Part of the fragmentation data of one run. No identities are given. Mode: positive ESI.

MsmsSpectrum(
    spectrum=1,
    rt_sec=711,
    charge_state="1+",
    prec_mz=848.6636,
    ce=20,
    mz_array=[848.594, 848.661],
    intensity_array=[0.7, 100.0]
)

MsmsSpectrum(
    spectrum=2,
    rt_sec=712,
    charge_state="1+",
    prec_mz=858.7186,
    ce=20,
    mz_array=[59.061, 782.650, 858.714],
    intensity_array=[100.0, 10.5, 13.8]
)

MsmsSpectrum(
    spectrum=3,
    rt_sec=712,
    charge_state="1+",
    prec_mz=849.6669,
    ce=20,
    mz_array=[849.663, 850.154],
    intensity_array=[100.0, 0.5]
)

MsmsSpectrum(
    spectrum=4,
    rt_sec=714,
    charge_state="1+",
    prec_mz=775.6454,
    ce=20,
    mz_array=[59.059, 184.073, 185.076, 775.638],
    intensity_array=[4.9, 100.0, 5.1, 90.9]
)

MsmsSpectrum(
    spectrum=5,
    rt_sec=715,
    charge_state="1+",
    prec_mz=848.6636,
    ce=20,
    mz_array=[97.103, 184.072, 329.309, 790.557, 848.658],
    intensity_array=[2.1, 1.3, 1.0, 1.3, 100.0]
)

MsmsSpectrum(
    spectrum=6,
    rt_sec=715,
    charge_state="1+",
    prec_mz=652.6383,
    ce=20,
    mz_array=[59.061],
    intensity_array=[100.0]
)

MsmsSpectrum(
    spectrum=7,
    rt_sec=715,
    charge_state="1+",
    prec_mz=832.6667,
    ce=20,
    mz_array=[221.085, 832.665],
    intensity_array=[0.5, 100.0]
)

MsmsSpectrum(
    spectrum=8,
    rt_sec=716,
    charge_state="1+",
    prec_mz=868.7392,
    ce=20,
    mz_array=[59.061, 630.617, 792.673, 868.735],
    intensity_array=[100.0, 8.5, 15.7, 16.5]
)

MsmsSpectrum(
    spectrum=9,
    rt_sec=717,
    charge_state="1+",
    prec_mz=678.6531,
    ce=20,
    mz_array=[59.061],
    intensity_array=[100.0]
)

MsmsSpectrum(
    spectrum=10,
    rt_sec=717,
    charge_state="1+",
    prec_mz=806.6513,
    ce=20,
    mz_array=[59.061, 95.083, 133.100, 151.146, 177.167, 189.114, 262.084, 264.271, 264.973, 324.290, 404.345, 609.361, 626.587, 644.607, 748.612, 763.983, 806.648],
    intensity_array=[2.8, 0.9, 2.1, 1.4, 0.7, 0.9, 1.5, 2.4, 1.1, 0.8, 1.4, 0.5, 1.8, 1.6, 1.6, 0.5, 100.0]
)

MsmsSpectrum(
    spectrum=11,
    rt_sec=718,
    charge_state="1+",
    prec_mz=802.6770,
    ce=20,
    mz_array=[622.613, 623.616, 640.625, 641.627],
    intensity_array=[25.7, 4.4, 100.0, 11.9]
)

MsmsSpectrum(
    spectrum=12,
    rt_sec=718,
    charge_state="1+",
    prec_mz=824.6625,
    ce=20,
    mz_array=[59.061, 824.659],
    intensity_array=[1.1, 100.0]
)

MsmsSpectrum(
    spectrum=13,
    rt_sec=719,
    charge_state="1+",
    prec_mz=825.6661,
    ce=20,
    mz_array=[59.060, 211.206, 398.365, 565.490, 647.395, 808.663, 825.661],
    intensity_array=[14.5, 1.9, 0.6, 0.8, 0.6, 1.0, 100.0]
)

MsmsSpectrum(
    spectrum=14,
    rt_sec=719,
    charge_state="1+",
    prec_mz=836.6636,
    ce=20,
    mz_array=[59.060, 836.660],
    intensity_array=[1.2, 100.0]
)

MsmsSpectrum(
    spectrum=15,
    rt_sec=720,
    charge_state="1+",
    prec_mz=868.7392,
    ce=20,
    mz_array=[42.034, 59.060, 60.063, 264.267, 282.275, 630.615, 648.622, 792.672, 868.735],
    intensity_array=[4.7, 100.0, 7.4, 6.2, 5.8, 6.8, 12.8, 11.8, 12.9]
)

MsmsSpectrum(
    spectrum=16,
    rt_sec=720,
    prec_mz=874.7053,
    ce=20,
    mz_array=[59.061, 184.072, 816.647, 817.648],
    intensity_array=[14.1, 22.5, 100.0, 21.3]
)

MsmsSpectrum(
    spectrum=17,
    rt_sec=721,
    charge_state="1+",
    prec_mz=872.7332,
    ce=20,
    mz_array=[59.061, 60.063, 796.665, 872.730],
    intensity_array=[100.0, 4.7, 6.5, 7.7]
)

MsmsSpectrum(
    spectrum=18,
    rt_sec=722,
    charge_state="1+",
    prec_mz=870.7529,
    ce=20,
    mz_array=[59.061, 650.646, 870.749],
    intensity_array=[100.0, 14.8, 13.1]
)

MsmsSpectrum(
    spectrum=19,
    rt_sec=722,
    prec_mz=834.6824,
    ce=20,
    mz_array=[59.059, 834.681],
    intensity_array=[0.7, 100.0]
)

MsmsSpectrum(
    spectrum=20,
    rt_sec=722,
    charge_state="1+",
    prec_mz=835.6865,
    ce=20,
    mz_array=[115.105, 184.072, 283.264, 667.390, 676.520, 835.684],
    intensity_array=[0.7, 2.1, 1.3, 0.8, 1.7, 100.0]
)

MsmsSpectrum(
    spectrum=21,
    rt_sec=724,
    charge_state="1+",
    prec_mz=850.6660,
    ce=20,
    mz_array=[59.048, 59.061, 60.062, 97.076, 255.232, 317.286, 346.958, 359.232, 415.252, 424.377, 446.116, 524.356, 555.147, 649.498, 686.600, 704.681, 779.484, 792.640, 832.701, 850.665],
    intensity_array=[4.0, 2.9, 3.3, 3.0, 3.1, 2.9, 0.8, 1.2, 1.0, 0.9, 4.0, 2.5, 3.6, 0.9, 1.6, 2.1, 1.6, 2.3, 1.2, 100.0]
)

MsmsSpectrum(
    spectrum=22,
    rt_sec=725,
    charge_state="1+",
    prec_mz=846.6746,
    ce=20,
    mz_array=[42.033, 59.060, 60.063, 88.041, 184.072, 185.118, 470.866, 507.282, 575.505, 651.527, 659.600, 661.615, 662.613, 788.615, 788.643, 837.105, 837.683, 846.679],
    intensity_array=[3.1, 13.7, 7.1, 2.8, 1.3, 1.2, 2.0, 1.6, 2.3, 1.5, 2.0, 29.4, 5.0, 5.1, 3.4, 3.3, 2.2, 100.0]
)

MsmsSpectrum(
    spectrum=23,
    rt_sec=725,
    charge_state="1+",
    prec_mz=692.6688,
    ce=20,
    mz_array=[59.061],
    intensity_array=[100.0]
)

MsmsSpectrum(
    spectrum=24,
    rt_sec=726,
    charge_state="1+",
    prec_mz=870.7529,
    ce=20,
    mz_array=[59.060, 184.072, 425.350, 617.590, 650.641, 663.399, 812.681, 870.753],
    intensity_array=[100.0, 8.9, 4.9, 6.5, 7.0, 4.2, 6.0, 10.2]
)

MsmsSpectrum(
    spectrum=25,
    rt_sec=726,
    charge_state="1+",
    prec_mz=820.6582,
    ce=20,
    mz_array=[59.061, 130.161, 133.084, 184.072, 221.136, 311.291, 349.215, 493.315, 549.476, 587.084, 612.977, 635.601, 656.591, 656.639, 657.646, 658.645, 701.417, 726.391, 762.594, 762.633, 806.005, 820.662],
    intensity_array=[8.9, 3.3, 16.3, 10.3, 8.5, 15.2, 8.1, 6.6, 2.5, 4.7, 12.4, 5.8, 13.6, 6.3, 6.5, 4.2, 1.7, 1.8, 10.1, 7.4, 4.6, 100.0]
)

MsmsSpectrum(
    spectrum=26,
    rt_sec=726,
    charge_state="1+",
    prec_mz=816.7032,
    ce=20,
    mz_array=[59.061, 184.073, 185.076, 367.321, 392.293, 617.587, 636.629, 654.640, 655.643, 758.605, 816.703],
    intensity_array=[39.4, 67.6, 6.2, 9.6, 9.4, 6.1, 32.7, 100.0, 17.3, 16.4, 31.6]
)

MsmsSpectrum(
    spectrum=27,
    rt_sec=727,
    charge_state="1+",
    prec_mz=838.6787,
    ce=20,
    mz_array=[59.062, 283.266, 486.338, 551.498, 565.489, 658.636, 659.010, 676.653, 691.472, 779.570, 779.609, 838.677],
    intensity_array=[3.2, 0.9, 0.6, 0.5, 0.6, 2.3, 0.8, 0.5, 0.8, 0.5, 1.8, 100.0]
)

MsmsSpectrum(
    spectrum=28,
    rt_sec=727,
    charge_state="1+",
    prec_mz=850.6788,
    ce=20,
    mz_array=[59.059, 850.675],
    intensity_array=[0.7, 100.0]
)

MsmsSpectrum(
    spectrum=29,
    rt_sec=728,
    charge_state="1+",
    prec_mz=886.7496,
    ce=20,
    mz_array=[59.061, 810.688, 886.747],
    intensity_array=[100.0, 4.0, 16.7]
)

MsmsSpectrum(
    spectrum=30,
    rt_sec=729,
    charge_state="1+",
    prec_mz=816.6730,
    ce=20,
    mz_array=[59.061, 60.065, 102.127, 133.088, 177.162, 184.073, 266.287, 284.297, 367.315, 369.339, 378.307, 390.272, 392.294, 460.331, 490.332, 617.584, 636.627, 654.637, 655.641, 758.604, 759.618, 782.515],
    intensity_array=[100.0, 10.4, 7.3, 6.9, 4.7, 76.1, 4.0, 5.1, 10.6, 9.6, 5.8, 8.2, 7.9, 6.8, 6.8, 18.4, 36.8, 57.7, 7.9, 50.4, 5.3, 11.0]
)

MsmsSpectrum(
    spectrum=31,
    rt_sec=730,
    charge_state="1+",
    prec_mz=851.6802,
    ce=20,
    mz_array=[59.061, 208.031, 495.309, 637.022, 776.604, 793.638, 794.527, 851.679],
    intensity_array=[7.3, 3.6, 1.0, 0.9, 4.6, 1.7, 0.9, 100.0]
)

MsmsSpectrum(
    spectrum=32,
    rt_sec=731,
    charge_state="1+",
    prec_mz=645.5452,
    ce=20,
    mz_array=[45.032, 59.060, 95.083, 125.106, 281.209, 413.176, 540.872, 585.442, 586.502, 645.542],
    intensity_array=[0.6, 3.8, 1.8, 1.9, 0.7, 1.8, 0.7, 1.0, 0.6, 100.0]
)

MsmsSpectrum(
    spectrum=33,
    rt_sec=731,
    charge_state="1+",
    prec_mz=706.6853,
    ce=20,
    mz_array=[59.061],
    intensity_array=[100.0]
)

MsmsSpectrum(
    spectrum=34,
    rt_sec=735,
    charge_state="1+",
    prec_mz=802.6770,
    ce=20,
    mz_array=[59.061, 184.073, 502.366, 661.612, 662.612, 802.669],
    intensity_array=[4.7, 100.0, 6.6, 38.9, 5.2, 74.9]
)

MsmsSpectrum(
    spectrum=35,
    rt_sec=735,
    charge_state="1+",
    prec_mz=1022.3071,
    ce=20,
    mz_array=[59.061, 133.084, 146.983, 241.043, 529.374, 723.526],
    intensity_array=[100.0, 5.0, 7.0, 4.2, 4.9, 4.2]
)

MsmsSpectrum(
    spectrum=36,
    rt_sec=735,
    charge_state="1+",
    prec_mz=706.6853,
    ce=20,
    mz_array=[59.061],
    intensity_array=[100.0]
)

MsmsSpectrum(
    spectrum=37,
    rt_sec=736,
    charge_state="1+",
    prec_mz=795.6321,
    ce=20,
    mz_array=[59.061, 60.068, 102.126, 265.165, 509.456, 523.424, 535.462, 539.450, 737.638, 795.631],
    intensity_array=[51.6, 3.3, 3.2, 3.1, 6.1, 2.9, 4.8, 3.0, 3.8, 100.0]
)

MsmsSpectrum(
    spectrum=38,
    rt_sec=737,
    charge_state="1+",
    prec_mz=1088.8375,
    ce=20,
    mz_array=[59.060, 185.011, 370.318, 623.509, 651.535, 760.637, 938.042, 941.559, 1030.782, 1031.786],
    intensity_array=[31.6, 4.3, 10.4, 9.2, 15.3, 4.5, 6.5, 4.8, 100.0, 20.8]
)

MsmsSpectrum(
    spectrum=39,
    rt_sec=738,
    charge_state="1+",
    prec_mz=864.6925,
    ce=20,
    mz_array=[59.061, 158.118, 195.103, 339.330, 587.042, 689.019, 792.580, 820.119, 833.613, 840.684, 847.584, 856.523, 864.685],
    intensity_array=[38.9, 5.2, 8.8, 8.9, 11.8, 11.9, 18.2, 8.1, 5.8, 2.6, 4.9, 12.5, 100.0]
)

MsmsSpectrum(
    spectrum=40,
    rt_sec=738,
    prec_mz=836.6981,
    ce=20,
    mz_array=[59.061, 729.588, 777.591, 828.573, 831.938, 836.694],
    intensity_array=[3.3, 0.5, 0.6, 0.7, 0.8, 100.0]
)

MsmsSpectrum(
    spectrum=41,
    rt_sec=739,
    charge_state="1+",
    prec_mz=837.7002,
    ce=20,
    mz_array=[59.060, 60.065, 186.081, 673.636, 819.691, 837.695],
    intensity_array=[37.8, 2.5, 2.0, 1.8, 1.6, 100.0]
)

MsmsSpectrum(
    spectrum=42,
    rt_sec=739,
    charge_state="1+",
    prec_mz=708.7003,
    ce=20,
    mz_array=[59.061],
    intensity_array=[100.0]
)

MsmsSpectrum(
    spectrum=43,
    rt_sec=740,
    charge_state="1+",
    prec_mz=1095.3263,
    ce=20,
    mz_array=[59.061],
    intensity_array=[100.0]
)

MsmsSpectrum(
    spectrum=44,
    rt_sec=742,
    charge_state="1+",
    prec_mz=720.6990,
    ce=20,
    mz_array=[59.061],
    intensity_array=[100.0]
)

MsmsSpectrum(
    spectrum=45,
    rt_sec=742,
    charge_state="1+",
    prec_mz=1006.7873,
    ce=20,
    mz_array=[59.062, 380.255, 534.296, 599.514, 627.529, 666.994, 707.015, 710.968, 719.315, 766.445, 784.927, 786.047, 835.979, 864.240, 930.859, 1006.780],
    intensity_array=[20.6, 14.4, 39.6, 58.8, 88.1, 31.2, 54.9, 15.5, 45.4, 15.8, 13.5, 37.0, 32.7, 28.8, 37.1, 100.0]
)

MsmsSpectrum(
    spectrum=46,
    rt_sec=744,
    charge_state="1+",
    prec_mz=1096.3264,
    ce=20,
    mz_array=[59.061, 193.194],
    intensity_array=[100.0, 5.0]
)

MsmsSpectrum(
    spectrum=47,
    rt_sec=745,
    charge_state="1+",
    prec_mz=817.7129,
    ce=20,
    mz_array=[59.059, 98.918, 133.087, 154.144, 179.125, 184.074, 185.077, 205.188, 293.287, 412.381, 633.578, 676.634, 817.715],
    intensity_array=[8.1, 8.1, 11.7, 4.8, 11.7, 100.0, 12.3, 7.1, 5.4, 8.6, 10.3, 5.9, 47.0]
)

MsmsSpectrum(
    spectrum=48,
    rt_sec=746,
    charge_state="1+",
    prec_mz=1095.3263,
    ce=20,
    mz_array=[59.061, 268.995],
    intensity_array=[100.0, 4.7]
)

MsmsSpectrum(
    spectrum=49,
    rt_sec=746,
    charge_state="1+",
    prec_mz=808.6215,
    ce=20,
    mz_array=[59.061, 405.016, 409.063, 425.307, 497.392, 550.487, 588.830, 594.900, 607.428, 628.609, 636.500, 656.122, 673.581, 751.639, 765.576, 808.617],
    intensity_array=[31.6, 12.5, 21.7, 12.2, 7.4, 14.8, 23.7, 12.4, 29.2, 28.2, 21.4, 20.1, 7.0, 10.1, 37.1, 100.0]
)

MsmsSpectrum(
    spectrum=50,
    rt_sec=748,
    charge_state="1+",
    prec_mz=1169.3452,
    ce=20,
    mz_array=[59.061],
    intensity_array=[100.0]
)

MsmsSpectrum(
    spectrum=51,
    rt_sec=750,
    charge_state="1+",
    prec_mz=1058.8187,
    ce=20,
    mz_array=[86.920, 102.126, 251.166, 297.098, 301.953, 310.315, 327.267, 416.044, 431.090, 518.897, 636.591, 651.532, 652.929, 728.486, 883.910, 927.118, 1042.078, 1058.807],
    intensity_array=[7.9, 79.8, 52.8, 30.0, 18.4, 22.7, 20.0, 23.8, 17.2, 52.9, 19.4, 65.6, 12.5, 35.6, 12.5, 19.3, 9.1, 100.0]
)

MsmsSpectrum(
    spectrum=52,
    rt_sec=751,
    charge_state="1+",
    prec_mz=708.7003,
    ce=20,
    mz_array=[59.061],
    intensity_array=[100.0]
)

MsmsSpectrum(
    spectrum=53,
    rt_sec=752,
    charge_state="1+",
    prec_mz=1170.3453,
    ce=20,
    mz_array=[59.060],
    intensity_array=[100.0]
)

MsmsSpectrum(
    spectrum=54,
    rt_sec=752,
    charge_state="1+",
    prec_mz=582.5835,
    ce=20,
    mz_array=[59.061, 95.088, 102.088, 125.134, 221.188, 267.053, 270.279, 298.308, 311.296, 316.320, 338.873, 372.341, 406.008, 407.006, 494.977, 565.543, 573.419, 582.582],
    intensity_array=[20.9, 2.4, 3.9, 3.5, 2.7, 3.1, 2.5, 8.7, 4.3, 3.1, 5.8, 3.1, 2.7, 3.9, 1.9, 3.6, 3.1, 100.0]
)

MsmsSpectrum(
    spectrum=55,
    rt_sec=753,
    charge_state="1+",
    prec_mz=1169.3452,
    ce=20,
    mz_array=[59.061, 849.187, 1011.867, 1044.184],
    intensity_array=[100.0, 5.9, 4.7, 6.3]
)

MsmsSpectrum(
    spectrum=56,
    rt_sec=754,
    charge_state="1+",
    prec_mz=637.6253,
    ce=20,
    mz_array=[59.061, 60.064, 249.141, 453.948, 460.988, 637.619],
    intensity_array=[100.0, 11.5, 4.5, 5.1, 5.7, 4.5]
)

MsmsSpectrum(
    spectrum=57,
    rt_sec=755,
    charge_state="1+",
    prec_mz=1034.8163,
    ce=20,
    mz_array=[59.062, 449.278, 591.869, 627.537, 709.884, 799.917, 827.008, 844.174, 855.595, 890.567, 917.711, 925.118, 927.958, 931.930, 932.183, 941.679, 946.909, 1034.804],
    intensity_array=[34.3, 14.3, 5.0, 100.0, 27.6, 13.9, 5.7, 12.6, 4.8, 14.4, 16.6, 14.4, 21.0, 17.7, 26.7, 7.9, 8.2, 59.3]
)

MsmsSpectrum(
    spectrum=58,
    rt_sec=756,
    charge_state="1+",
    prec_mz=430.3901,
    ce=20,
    mz_array=[59.060, 105.027, 131.072, 150.101, 202.964, 213.010, 213.045, 218.930, 257.035, 269.266, 311.296, 312.302, 322.946, 430.389],
    intensity_array=[37.2, 8.6, 16.6, 6.1, 4.1, 6.3, 10.4, 6.9, 9.0, 17.9, 100.0, 4.5, 7.3, 67.2]
)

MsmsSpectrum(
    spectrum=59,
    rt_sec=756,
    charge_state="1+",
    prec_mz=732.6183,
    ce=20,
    mz_array=[45.035, 57.071, 59.059, 89.056, 97.103, 111.116, 133.087, 184.076, 193.014, 211.025, 221.142, 253.283, 373.281, 430.362, 445.301, 458.969, 463.310, 465.006, 500.895, 513.097, 557.088, 581.389],
    intensity_array=[27.5, 28.3, 44.4, 33.2, 20.5, 56.5, 51.9, 26.2, 83.2, 36.7, 26.1, 32.5, 42.8, 37.8, 28.7, 52.4, 100.0, 26.6, 35.9, 24.6, 20.3, 58.1]
)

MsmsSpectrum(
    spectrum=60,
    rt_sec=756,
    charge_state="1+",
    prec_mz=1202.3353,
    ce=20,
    mz_array=[221.085, 295.046, 295.106, 355.066, 369.117, 371.101, 400.976, 429.084, 431.092, 503.109, 632.249, 837.550, 1003.549, 1012.145, 1027.263, 1050.816, 1068.707, 1085.086, 1111.431, 1127.192, 1185.287, 1202.327],
    intensity_array=[23.4, 10.0, 13.9, 20.8, 15.9, 7.6, 13.2, 66.7, 9.0, 41.3, 14.6, 7.3, 8.0, 15.5, 9.1, 22.7, 13.3, 12.1, 7.8, 15.6, 11.4, 100.0]
)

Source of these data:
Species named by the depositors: Mesocricetus auratus
MS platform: Agilent 6545 QTOF
Study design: Untargeted lipidomics of Syrian hamster brain across hibernation stages: torpor, arousal and euthermic control. The study uses iterative MS/MS to annotate brain lipids and re-identify a methylated lysophosphatidic acid that increases in torpor.
Sample: chromatography: Reversed phase; Agilent InfinityLab Poroshell 120 EC-C18 (100 x 3mm,2.7um); material: Brain
Data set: Advanced Lipidomics Using UHPLC-ESI-QTOF-MS/MS Reveals Novel Lipids in Hibernating Syrian Hamsters
